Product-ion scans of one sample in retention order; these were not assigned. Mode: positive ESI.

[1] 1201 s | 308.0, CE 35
- Low abundance, ≤ 5 %: 289.7	265.7
- Abundant, > 30 %: 307.7

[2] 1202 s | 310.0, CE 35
- Low abundance, ≤ 5 %: 291.9	281.9	267.7
- Abundant, > 30 %: 309.7

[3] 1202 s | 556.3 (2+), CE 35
- Low abundance, ≤ 5 %: 550.7	538.0	338.6	320.5
- Less abundant, 5–30 %: 499.8	482.5
- Abundant, > 30 %: 594.2	500.5	466.0	432.1

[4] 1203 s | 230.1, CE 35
- Low abundance, ≤ 5 %: 212.8	193.8	181.8
- Less abundant, 5–30 %: 211.7
- Abundant, > 30 %: 229.8

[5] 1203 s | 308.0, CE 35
- Low abundance, ≤ 5 %: 289.8	279.8	265.6
- Abundant, > 30 %: 307.7

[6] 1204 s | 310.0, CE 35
- Low abundance, ≤ 5 %: 291.8	281.8	267.6
- Abundant, > 30 %: 309.7

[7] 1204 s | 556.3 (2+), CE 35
- Low abundance, ≤ 5 %: 550.5	538.7	537.8	324.7	320.5
- Less abundant, 5–30 %: 594.2	482.5
- Abundant, > 30 %: 500.4	466.1	432.1

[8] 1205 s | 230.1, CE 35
- Low abundance, ≤ 5 %: 212.8	193.8	181.8
- Less abundant, 5–30 %: 211.7
- Abundant, > 30 %: 229.7

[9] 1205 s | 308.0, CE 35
- Low abundance, ≤ 5 %: 279.8	265.6
- Abundant, > 30 %: 307.7

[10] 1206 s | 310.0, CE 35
- Low abundance, ≤ 5 %: 291.8	281.8	267.7
- Abundant, > 30 %: 309.7

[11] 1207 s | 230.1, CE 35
- Low abundance, ≤ 5 %: 212.8	193.7	181.7
- Less abundant, 5–30 %: 211.8
- Abundant, > 30 %: 229.8

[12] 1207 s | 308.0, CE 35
- Low abundance, ≤ 5 %: 289.8	265.7
- Abundant, > 30 %: 307.7

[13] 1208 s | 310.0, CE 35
- Low abundance, ≤ 5 %: 291.8	281.8	267.7
- Abundant, > 30 %: 309.7

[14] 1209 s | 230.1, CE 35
- Low abundance, ≤ 5 %: 193.8	181.9
- Less abundant, 5–30 %: 211.7
- Abundant, > 30 %: 229.8

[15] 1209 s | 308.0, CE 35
- Low abundance, ≤ 5 %: 290.8	289.8	265.7
- Abundant, > 30 %: 307.7

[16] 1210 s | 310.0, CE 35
- Low abundance, ≤ 5 %: 291.9	281.8	267.7
- Abundant, > 30 %: 309.7

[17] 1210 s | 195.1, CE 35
- Low abundance, ≤ 5 %: 176.9	166.8
- Abundant, > 30 %: 194.8

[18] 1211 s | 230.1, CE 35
- Low abundance, ≤ 5 %: 212.9	193.7	181.8
- Less abundant, 5–30 %: 211.8
- Abundant, > 30 %: 229.8

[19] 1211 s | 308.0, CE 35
- Low abundance, ≤ 5 %: 289.9	279.7	265.6
- Abundant, > 30 %: 307.7

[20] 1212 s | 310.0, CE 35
- Low abundance, ≤ 5 %: 291.8	267.7
- Abundant, > 30 %: 309.7

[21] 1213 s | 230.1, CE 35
- Low abundance, ≤ 5 %: 212.8	193.8	181.8
- Less abundant, 5–30 %: 211.8
- Abundant, > 30 %: 229.8

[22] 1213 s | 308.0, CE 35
- Low abundance, ≤ 5 %: 289.9	279.7	265.6
- Abundant, > 30 %: 307.7

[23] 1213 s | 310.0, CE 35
- Low abundance, ≤ 5 %: 291.7	281.8	267.6
- Abundant, > 30 %: 309.7

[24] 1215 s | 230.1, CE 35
- Low abundance, ≤ 5 %: 212.8	193.8	181.8
- Less abundant, 5–30 %: 211.8
- Abundant, > 30 %: 229.8

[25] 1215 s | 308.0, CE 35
- Low abundance, ≤ 5 %: 279.8	265.7
- Abundant, > 30 %: 307.8

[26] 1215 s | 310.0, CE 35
- Low abundance, ≤ 5 %: 292.0	281.8	267.7
- Abundant, > 30 %: 309.7

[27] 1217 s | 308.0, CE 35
- Low abundance, ≤ 5 %: 289.8	279.8	265.7
- Abundant, > 30 %: 307.7

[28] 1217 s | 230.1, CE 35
- Low abundance, ≤ 5 %: 212.9	193.9	181.8
- Less abundant, 5–30 %: 211.8
- Abundant, > 30 %: 229.7

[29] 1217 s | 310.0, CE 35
- Low abundance, ≤ 5 %: 291.7	281.8	267.7
- Abundant, > 30 %: 309.7

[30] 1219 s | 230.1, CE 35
- Low abundance, ≤ 5 %: 212.9	193.9	181.8
- Less abundant, 5–30 %: 211.8
- Abundant, > 30 %: 229.8

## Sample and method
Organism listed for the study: Solanum lycopersicum
MS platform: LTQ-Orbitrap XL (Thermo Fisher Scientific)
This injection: tissue: fruit; dev stage: stage 1 fruit; cultivar: Micro-Tom
Study: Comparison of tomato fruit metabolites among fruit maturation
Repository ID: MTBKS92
